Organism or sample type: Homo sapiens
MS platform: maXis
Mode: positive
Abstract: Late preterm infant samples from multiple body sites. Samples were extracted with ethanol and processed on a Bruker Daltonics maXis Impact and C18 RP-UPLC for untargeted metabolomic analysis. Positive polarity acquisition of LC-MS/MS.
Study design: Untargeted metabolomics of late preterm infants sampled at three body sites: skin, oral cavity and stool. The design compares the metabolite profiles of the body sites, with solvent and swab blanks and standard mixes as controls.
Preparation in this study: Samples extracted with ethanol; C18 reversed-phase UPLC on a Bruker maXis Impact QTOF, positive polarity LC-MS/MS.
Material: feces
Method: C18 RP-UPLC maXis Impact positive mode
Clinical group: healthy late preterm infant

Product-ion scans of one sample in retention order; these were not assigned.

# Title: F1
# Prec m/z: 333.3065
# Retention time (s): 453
Peak m/z | Relative [%]
215.028 | 3
150.065 | 8
149.062 | 100
105.036 | 24
95.053 | 4

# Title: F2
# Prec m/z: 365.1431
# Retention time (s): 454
Peak m/z | Relative [%]
365.145 | 100
362.240 | 5
337.214 | 5
243.101 | 8
105.035 | 11

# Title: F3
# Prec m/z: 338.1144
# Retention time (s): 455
Peak m/z | Relative [%]
338.112 | 100
321.128 | 17
251.081 | 27
233.073 | 20
181.042 | 19

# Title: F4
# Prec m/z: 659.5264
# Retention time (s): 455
Peak m/z | Relative [%]
641.500 | 15
459.290 | 19
365.141 | 10
337.110 | 25
315.298 | 10
221.142 | 13
183.212 | 13
177.115 | 50
133.089 | 100
89.062 | 55

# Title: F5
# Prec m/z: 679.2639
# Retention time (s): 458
Peak m/z | Relative [%]
677.495 | 13
366.148 | 19
365.143 | 100
338.116 | 12
337.111 | 50

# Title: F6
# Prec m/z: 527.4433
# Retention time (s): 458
Peak m/z | Relative [%]
525.866 | 10
525.356 | 14
374.269 | 10
341.311 | 15
327.208 | 34
283.179 | 8
177.117 | 25
134.093 | 8
133.089 | 100
89.062 | 56

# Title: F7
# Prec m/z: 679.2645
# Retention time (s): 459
Peak m/z | Relative [%]
677.493 | 11
366.146 | 23
365.142 | 100
338.112 | 11
337.112 | 50

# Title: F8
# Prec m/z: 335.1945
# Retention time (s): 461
Peak m/z | Relative [%]
335.193 | 19
333.156 | 16
317.187 | 23
215.029 | 41
193.125 | 23
171.002 | 16
150.066 | 55
149.063 | 100
143.004 | 14
105.035 | 54

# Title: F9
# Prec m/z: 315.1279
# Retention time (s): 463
Peak m/z | Relative [%]
284.134 | 4
150.065 | 8
149.062 | 100
106.038 | 4
105.035 | 39

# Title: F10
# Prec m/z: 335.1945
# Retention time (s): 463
Peak m/z | Relative [%]
335.192 | 56
333.160 | 27
317.180 | 24
282.101 | 28
215.026 | 41
189.009 | 29
174.992 | 26
150.066 | 54
149.062 | 100
105.035 | 54

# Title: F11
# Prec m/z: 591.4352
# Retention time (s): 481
Peak m/z | Relative [%]
589.439 | 12
429.382 | 4
413.378 | 5
412.374 | 29
411.369 | 100

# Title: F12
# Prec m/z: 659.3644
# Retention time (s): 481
Peak m/z | Relative [%]
657.326 | 21
362.216 | 6
361.213 | 21
359.172 | 8
346.249 | 8
345.247 | 42
344.202 | 10
343.201 | 57
338.116 | 17
337.111 | 100

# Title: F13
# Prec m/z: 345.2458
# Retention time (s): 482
Peak m/z | Relative [%]
345.243 | 29
343.200 | 90
215.026 | 7
164.084 | 11
163.079 | 92
148.010 | 5
106.039 | 5
105.036 | 100

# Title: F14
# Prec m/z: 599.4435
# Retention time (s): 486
Peak m/z | Relative [%]
356.228 | 3
355.221 | 20
338.213 | 24
337.210 | 100
320.204 | 4
319.200 | 18

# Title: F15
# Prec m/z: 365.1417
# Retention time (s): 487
Peak m/z | Relative [%]
365.142 | 100
355.218 | 6
338.203 | 4
337.209 | 33
319.202 | 7
243.106 | 6
239.101 | 3
105.035 | 7

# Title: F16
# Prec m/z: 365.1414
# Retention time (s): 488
Peak m/z | Relative [%]
365.142 | 100
355.222 | 11
338.211 | 8
337.210 | 32
319.199 | 5
243.104 | 7
105.035 | 5

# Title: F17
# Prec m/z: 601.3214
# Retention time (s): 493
Peak m/z | Relative [%]
601.322 | 100
545.259 | 17
527.245 | 16
499.252 | 10
471.185 | 12
443.188 | 6
316.106 | 6
315.102 | 41
259.039 | 17
179.073 | 13

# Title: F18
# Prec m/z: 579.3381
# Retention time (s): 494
Peak m/z | Relative [%]
449.202 | 9
337.110 | 10
319.063 | 13
263.000 | 100
244.988 | 19
235.005 | 32
199.004 | 12
180.993 | 52
162.982 | 8
152.997 | 8

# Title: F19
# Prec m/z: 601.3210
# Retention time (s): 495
Peak m/z | Relative [%]
601.321 | 100
545.260 | 14
527.245 | 16
499.248 | 12
471.184 | 8
355.221 | 6
337.210 | 22
315.102 | 38
259.037 | 15
179.070 | 11

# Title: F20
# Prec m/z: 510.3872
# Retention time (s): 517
Peak m/z | Relative [%]
337.107 | 11
310.285 | 21
309.281 | 81
149.062 | 100

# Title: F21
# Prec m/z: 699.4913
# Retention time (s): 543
Peak m/z | Relative [%]
699.488 | 18
184.075 | 100

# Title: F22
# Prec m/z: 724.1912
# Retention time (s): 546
Peak m/z | Relative [%]
722.567 | 7
666.492 | 17
621.428 | 7
542.495 | 12
525.353 | 9
496.846 | 12
467.317 | 9
409.273 | 8
185.079 | 8
184.075 | 100

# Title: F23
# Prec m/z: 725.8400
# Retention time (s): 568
Peak m/z | Relative [%]
725.839 | 100
679.472 | 7
505.338 | 8
496.337 | 10
467.315 | 7
447.297 | 8
438.291 | 8
380.252 | 8
361.275 | 15
184.075 | 15

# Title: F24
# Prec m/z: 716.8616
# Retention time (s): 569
Peak m/z | Relative [%]
621.427 | 12
525.356 | 17
505.343 | 13
467.314 | 18
447.295 | 13
438.293 | 15
409.273 | 15
389.253 | 13
184.075 | 100
117.092 | 16

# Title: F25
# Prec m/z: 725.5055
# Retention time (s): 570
Peak m/z | Relative [%]
725.506 | 100
621.426 | 9
563.385 | 8
496.336 | 12
467.314 | 9
438.293 | 13
409.272 | 12
361.275 | 17
175.134 | 10
117.091 | 8

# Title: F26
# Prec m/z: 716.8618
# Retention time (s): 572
Peak m/z | Relative [%]
525.355 | 12
505.339 | 11
496.335 | 13
467.316 | 16
447.299 | 18
438.296 | 17
389.255 | 11
184.075 | 100
175.135 | 11
117.092 | 20

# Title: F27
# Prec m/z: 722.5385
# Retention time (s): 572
Peak m/z | Relative [%]
679.471 | 11
467.816 | 11
467.314 | 12
447.297 | 11
438.295 | 16
409.271 | 11
361.277 | 15
351.229 | 10
184.075 | 100
175.134 | 10

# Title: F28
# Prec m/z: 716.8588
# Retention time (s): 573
Peak m/z | Relative [%]
575.507 | 14
525.356 | 10
467.317 | 13
447.297 | 13
438.293 | 13
409.273 | 13
389.255 | 11
186.124 | 10
184.075 | 100
175.133 | 11

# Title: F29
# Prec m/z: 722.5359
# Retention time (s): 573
Peak m/z | Relative [%]
496.336 | 12
438.793 | 13
438.291 | 16
409.272 | 14
389.256 | 15
380.251 | 14
361.279 | 28
184.075 | 100
175.134 | 12
117.092 | 14

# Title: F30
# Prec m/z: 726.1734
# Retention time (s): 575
Peak m/z | Relative [%]
726.174 | 100
679.470 | 15
563.383 | 8
525.358 | 8
467.315 | 13
447.299 | 11
438.291 | 12
409.273 | 11
361.277 | 24
184.076 | 13

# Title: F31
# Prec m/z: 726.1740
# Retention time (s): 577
Peak m/z | Relative [%]
726.175 | 100
496.332 | 12
467.311 | 11
447.298 | 13
438.292 | 13
409.269 | 15
389.256 | 11
362.282 | 11
361.277 | 20
184.075 | 12

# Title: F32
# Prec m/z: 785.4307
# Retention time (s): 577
Peak m/z | Relative [%]
505.344 | 6
472.316 | 23
471.312 | 77
447.297 | 4
338.112 | 15
337.108 | 72
185.076 | 6
184.075 | 100
157.125 | 3
117.092 | 5

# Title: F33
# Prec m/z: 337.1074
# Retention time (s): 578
Peak m/z | Relative [%]
337.108 | 100
335.183 | 4

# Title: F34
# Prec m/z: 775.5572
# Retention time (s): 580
Peak m/z | Relative [%]
679.475 | 18
563.377 | 12
505.344 | 14
447.296 | 18
389.257 | 15
233.178 | 15
184.074 | 100
175.134 | 17
117.094 | 23
115.075 | 12

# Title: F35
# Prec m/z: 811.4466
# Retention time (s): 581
Peak m/z | Relative [%]
499.335 | 5
498.331 | 32
497.328 | 100
338.111 | 15
337.107 | 65
184.075 | 10

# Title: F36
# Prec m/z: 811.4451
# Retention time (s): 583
Peak m/z | Relative [%]
499.332 | 8
498.330 | 35
497.327 | 100
338.112 | 13
337.107 | 71
184.075 | 23

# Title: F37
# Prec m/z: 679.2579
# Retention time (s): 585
Peak m/z | Relative [%]
366.141 | 24
365.138 | 100
338.109 | 8
337.107 | 49

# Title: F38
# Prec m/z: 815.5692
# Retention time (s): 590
Peak m/z | Relative [%]
815.570 | 100
621.420 | 9
563.388 | 5
505.334 | 8
447.298 | 7
389.256 | 6
337.108 | 9
184.074 | 38
175.136 | 5
117.092 | 7

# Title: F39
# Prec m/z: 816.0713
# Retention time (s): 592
Peak m/z | Relative [%]
816.072 | 100
814.563 | 7
737.505 | 4
679.464 | 5
621.421 | 6
447.297 | 6
389.253 | 4
337.109 | 4
186.128 | 5
184.074 | 26

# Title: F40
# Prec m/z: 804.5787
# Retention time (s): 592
Peak m/z | Relative [%]
802.892 | 100
621.424 | 34
563.380 | 40
505.337 | 51
447.289 | 39
389.253 | 37
186.127 | 26
184.077 | 54
175.134 | 31
117.092 | 59

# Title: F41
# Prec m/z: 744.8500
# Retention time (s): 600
Peak m/z | Relative [%]
744.850 | 100
679.464 | 10
505.337 | 11
496.332 | 14
467.313 | 18
438.292 | 16
409.267 | 11
262.255 | 32
184.075 | 15
117.090 | 12

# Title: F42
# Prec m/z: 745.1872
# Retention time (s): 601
Peak m/z | Relative [%]
745.184 | 100
737.505 | 9
621.429 | 7
525.353 | 8
447.297 | 9
438.292 | 9
389.256 | 10
262.253 | 22
184.074 | 14
117.093 | 9

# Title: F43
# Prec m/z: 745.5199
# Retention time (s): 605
Peak m/z | Relative [%]
745.518 | 100
621.417 | 10
554.376 | 13
525.351 | 15
496.338 | 13
467.311 | 18
447.296 | 12
438.290 | 12
409.272 | 12
186.124 | 15

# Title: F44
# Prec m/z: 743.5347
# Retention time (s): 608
Peak m/z | Relative [%]
737.505 | 99
679.463 | 73
563.380 | 71
496.331 | 72
467.312 | 94
447.295 | 84
438.291 | 98
409.269 | 93
175.135 | 85
117.092 | 100

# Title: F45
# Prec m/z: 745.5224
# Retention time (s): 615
Peak m/z | Relative [%]
745.520 | 100
737.507 | 13
679.466 | 14
563.378 | 11
505.336 | 10
496.334 | 17
467.315 | 14
438.292 | 18
409.269 | 13
389.250 | 11

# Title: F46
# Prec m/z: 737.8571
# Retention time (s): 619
Peak m/z | Relative [%]
505.334 | 69
496.333 | 58
467.311 | 78
447.293 | 72
438.291 | 100
409.271 | 66
389.251 | 57
186.125 | 56
175.134 | 71
117.092 | 73

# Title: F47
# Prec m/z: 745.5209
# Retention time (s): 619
Peak m/z | Relative [%]
745.520 | 100
737.508 | 14
679.460 | 12
525.354 | 11
496.332 | 16
467.314 | 15
447.298 | 12
438.289 | 13
409.270 | 15
389.252 | 12

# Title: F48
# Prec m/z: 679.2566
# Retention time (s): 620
Peak m/z | Relative [%]
664.625 | 5
366.142 | 22
365.138 | 100
338.111 | 11
337.107 | 53
280.268 | 4

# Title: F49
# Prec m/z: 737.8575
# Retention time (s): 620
Peak m/z | Relative [%]
621.422 | 60
563.380 | 69
505.337 | 70
496.334 | 61
467.311 | 95
447.294 | 76
438.291 | 81
409.269 | 82
175.134 | 78
117.091 | 100

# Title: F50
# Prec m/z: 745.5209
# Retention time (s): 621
Peak m/z | Relative [%]
745.520 | 100
737.506 | 11
679.465 | 12
496.334 | 13
447.294 | 13
438.291 | 13
409.270 | 13
380.249 | 11
175.132 | 13
117.092 | 10

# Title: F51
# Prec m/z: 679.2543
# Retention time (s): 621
Peak m/z | Relative [%]
664.631 | 6
366.140 | 25
365.137 | 100
338.110 | 13
337.106 | 45
280.264 | 6
262.253 | 4

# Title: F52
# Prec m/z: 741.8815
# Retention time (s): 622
Peak m/z | Relative [%]
737.505 | 69
525.353 | 60
505.337 | 72
496.837 | 57
467.312 | 100
447.296 | 75
438.292 | 78
389.255 | 57
175.134 | 56
117.091 | 69

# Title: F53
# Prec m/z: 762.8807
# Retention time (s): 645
Peak m/z | Relative [%]
737.505 | 61
679.464 | 60
621.420 | 100
496.333 | 74
467.310 | 73
447.297 | 76
438.293 | 87
409.269 | 63
175.133 | 66
117.091 | 88

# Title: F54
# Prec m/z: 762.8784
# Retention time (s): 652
Peak m/z | Relative [%]
737.507 | 70
679.464 | 96
621.421 | 75
496.334 | 96
467.313 | 77
447.294 | 87
409.270 | 70
389.252 | 75
175.133 | 75
117.091 | 100

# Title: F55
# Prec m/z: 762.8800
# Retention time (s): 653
Peak m/z | Relative [%]
737.507 | 87
679.466 | 92
563.380 | 75
525.351 | 72
496.332 | 74
467.311 | 77
447.295 | 100
438.289 | 77
409.275 | 74
117.092 | 97

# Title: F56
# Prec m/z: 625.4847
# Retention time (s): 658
Peak m/z | Relative [%]
625.484 | 11
623.035 | 23
622.032 | 100
558.019 | 5
540.007 | 13
477.991 | 6
345.242 | 7
317.209 | 8

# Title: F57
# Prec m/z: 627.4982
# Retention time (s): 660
Peak m/z | Relative [%]
627.498 | 100
625.484 | 26
624.036 | 8
430.383 | 2
346.245 | 3
345.242 | 15
319.218 | 3
318.214 | 11
317.210 | 48
115.963 | 2

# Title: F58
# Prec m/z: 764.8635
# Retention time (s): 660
Peak m/z | Relative [%]
764.867 | 100
737.503 | 17
525.355 | 20
496.332 | 15
467.312 | 29
447.295 | 23
438.290 | 24
409.269 | 17
117.091 | 19
99.081 | 15

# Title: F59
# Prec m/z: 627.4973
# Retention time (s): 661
Peak m/z | Relative [%]
627.499 | 100
625.482 | 28
625.387 | 2
624.033 | 10
347.256 | 6
346.245 | 3
345.243 | 13
318.216 | 10
317.209 | 69
317.167 | 4

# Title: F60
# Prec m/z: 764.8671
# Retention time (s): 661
Peak m/z | Relative [%]
764.864 | 100
737.505 | 17
679.464 | 18
525.354 | 14
467.814 | 14
467.312 | 15
438.288 | 22
409.270 | 16
389.252 | 14
117.091 | 22

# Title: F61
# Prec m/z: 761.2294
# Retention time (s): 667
Peak m/z | Relative [%]
737.502 | 71
554.372 | 69
505.334 | 74
496.336 | 87
467.313 | 100
447.295 | 69
438.289 | 98
409.268 | 82
380.247 | 78
117.091 | 88

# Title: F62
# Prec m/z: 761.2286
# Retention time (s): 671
Peak m/z | Relative [%]
621.419 | 66
496.336 | 82
467.314 | 94
447.294 | 67
438.291 | 72
409.269 | 80
380.247 | 64
233.173 | 56
175.132 | 60
117.092 | 100

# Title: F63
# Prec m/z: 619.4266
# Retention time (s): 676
Peak m/z | Relative [%]
540.008 | 24
477.990 | 10
339.165 | 39
338.171 | 25
337.168 | 100
335.154 | 16
239.055 | 9
225.042 | 12
203.021 | 15
189.006 | 23

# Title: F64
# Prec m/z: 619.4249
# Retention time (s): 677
Peak m/z | Relative [%]
540.005 | 24
339.164 | 38
338.171 | 20
337.168 | 100
335.156 | 17
239.058 | 12
225.042 | 10
203.021 | 13
191.001 | 9
189.005 | 28

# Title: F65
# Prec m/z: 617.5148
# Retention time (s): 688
Peak m/z | Relative [%]
617.514 | 100
615.582 | 3
615.500 | 3
558.012 | 2
540.006 | 7
477.995 | 2
393.967 | 2
338.174 | 2
337.168 | 5
189.005 | 2

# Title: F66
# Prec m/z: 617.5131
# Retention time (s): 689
Peak m/z | Relative [%]
617.513 | 100
615.591 | 3
615.508 | 2
558.011 | 2
540.010 | 8
477.992 | 3
475.994 | 3
415.973 | 2
393.971 | 2
337.169 | 5

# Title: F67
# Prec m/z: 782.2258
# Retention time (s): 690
Peak m/z | Relative [%]
737.504 | 91
679.465 | 74
525.351 | 74
505.337 | 81
496.332 | 100
467.312 | 90
447.293 | 66
438.291 | 72
409.270 | 78
175.134 | 65

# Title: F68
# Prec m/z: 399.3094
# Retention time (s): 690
Peak m/z | Relative [%]
399.309 | 100
135.973 | 6
133.975 | 7
115.963 | 15

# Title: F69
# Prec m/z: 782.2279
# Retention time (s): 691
Peak m/z | Relative [%]
737.505 | 58
679.467 | 74
505.334 | 60
496.331 | 89
467.305 | 84
447.293 | 69
438.287 | 93
380.248 | 66
175.134 | 65
117.092 | 100

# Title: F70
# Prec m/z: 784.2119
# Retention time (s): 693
Peak m/z | Relative [%]
784.214 | 100
737.498 | 11
525.355 | 19
496.333 | 21
467.308 | 13
438.292 | 17
409.264 | 14
389.253 | 11
186.126 | 11
117.091 | 11

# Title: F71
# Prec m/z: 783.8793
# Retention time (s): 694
Peak m/z | Relative [%]
783.877 | 100
737.505 | 10
679.463 | 12
525.354 | 10
496.332 | 18
467.311 | 13
438.290 | 18
389.254 | 10
313.200 | 9
117.092 | 10

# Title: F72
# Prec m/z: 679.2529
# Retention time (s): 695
Peak m/z | Relative [%]
380.245 | 3
366.142 | 23
365.137 | 100
338.109 | 13
337.106 | 43

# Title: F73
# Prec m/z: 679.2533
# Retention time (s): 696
Peak m/z | Relative [%]
380.251 | 4
366.141 | 25
365.138 | 100
338.108 | 8
337.106 | 41

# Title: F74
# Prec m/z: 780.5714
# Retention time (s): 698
Peak m/z | Relative [%]
737.511 | 51
554.374 | 64
496.332 | 68
467.309 | 100
447.290 | 55
438.290 | 60
389.250 | 51
380.247 | 72
233.177 | 50
117.091 | 54

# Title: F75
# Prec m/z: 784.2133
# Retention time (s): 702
Peak m/z | Relative [%]
784.212 | 100
554.372 | 11
496.837 | 11
496.334 | 13
467.312 | 15
438.290 | 19
409.268 | 14
380.245 | 11
186.125 | 12
117.091 | 11

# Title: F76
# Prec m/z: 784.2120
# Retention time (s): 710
Peak m/z | Relative [%]
784.213 | 100
525.853 | 9
525.354 | 12
505.339 | 8
496.832 | 9
496.332 | 13
467.310 | 14
438.287 | 13
409.268 | 9
117.091 | 11

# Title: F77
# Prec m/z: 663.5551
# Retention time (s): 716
Peak m/z | Relative [%]
663.554 | 100
661.530 | 4
359.188 | 4
357.193 | 13
341.178 | 5
340.188 | 3
339.183 | 19
337.165 | 3
189.005 | 8
174.988 | 4

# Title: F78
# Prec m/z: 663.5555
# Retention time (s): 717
Peak m/z | Relative [%]
663.553 | 100
661.539 | 4
359.188 | 3
357.194 | 10
341.176 | 3
340.186 | 3
339.181 | 15
205.017 | 2
203.020 | 3
189.004 | 4

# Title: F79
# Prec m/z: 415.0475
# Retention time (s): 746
Peak m/z | Relative [%]
283.027 | 21
238.999 | 24
230.995 | 7
212.986 | 11
195.009 | 11
168.993 | 9
150.983 | 13
150.064 | 8
149.060 | 100
105.033 | 29

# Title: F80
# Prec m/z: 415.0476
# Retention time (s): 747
Peak m/z | Relative [%]
283.026 | 19
239.000 | 10
212.986 | 9
210.991 | 4
195.011 | 7
177.001 | 5
150.984 | 11
150.062 | 6
149.060 | 100
105.033 | 35
